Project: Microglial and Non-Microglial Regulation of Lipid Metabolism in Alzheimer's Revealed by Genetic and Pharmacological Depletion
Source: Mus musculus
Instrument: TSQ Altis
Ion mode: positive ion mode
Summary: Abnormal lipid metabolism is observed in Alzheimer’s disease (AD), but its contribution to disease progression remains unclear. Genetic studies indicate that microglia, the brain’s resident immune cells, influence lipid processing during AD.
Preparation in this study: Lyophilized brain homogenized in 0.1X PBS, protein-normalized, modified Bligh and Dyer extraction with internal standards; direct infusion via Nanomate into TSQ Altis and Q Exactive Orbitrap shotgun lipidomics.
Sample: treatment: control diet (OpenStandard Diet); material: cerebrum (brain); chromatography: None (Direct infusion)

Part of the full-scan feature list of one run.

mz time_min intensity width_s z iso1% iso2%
608.5 0.86 9.6e4 6 - - -
745.7 0.87 3.3e5 27 - - -
880.1 0.87 2.4e5 12 - - -
639.3 0.87 2.0e5 15 - - -
638.6 0.87 1.5e5 29 - - -
897.7 0.88 3.5e5 63 - - -
751.2 0.88 2.5e5 6 - - -
929.7 0.88 2.3e5 26 - - -
896.8 0.88 2.3e5 6 - - -
924.3 0.88 2.3e5 31 - - -
958.2 0.88 2.0e5 27 - - -
651.8 0.88 1.9e5 22 - - -
966.1 0.88 1.8e5 17 - - -
936.2 0.88 1.7e5 33 - - -
616.9 0.88 1.5e5 6 - - -
643.0 0.88 1.4e5 6 - - -
730.1 0.90 3.2e5 10 - - -
868.2 0.90 2.9e5 10 - - -
948.5 0.90 2.4e5 5 - - -
879.1 0.90 2.4e5 6 - - -
916.8 0.90 2.3e5 47 - - -
978.0 0.90 2.3e5 14 - - -
993.9 0.90 2.0e5 6 - - -
657.7 0.90 2.0e5 14 - - -
976.7 0.90 1.9e5 10 - - -
951.3 0.90 1.9e5 26 - - -
612.9 0.90 1.6e5 6 - - -
649.9 0.90 1.6e5 19 - - -
691.6 0.91 3.1e5 15 - - -
729.1 0.91 2.3e5 6 - - -
908.4 0.91 2.3e5 46 - - -
998.3 0.91 2.3e5 14 - - -
994.6 0.91 2.2e5 29 - - -
950.6 0.91 2.2e5 16 - - -
877.9 0.91 2.1e5 13 - - -
961.9 0.91 1.8e5 20 - - -
979.8 0.91 1.8e5 18 - - -
973.0 0.91 1.8e5 6 - - -
865.9 0.92 2.2e5 13 - - -
989.8 0.92 2.1e5 15 - - -
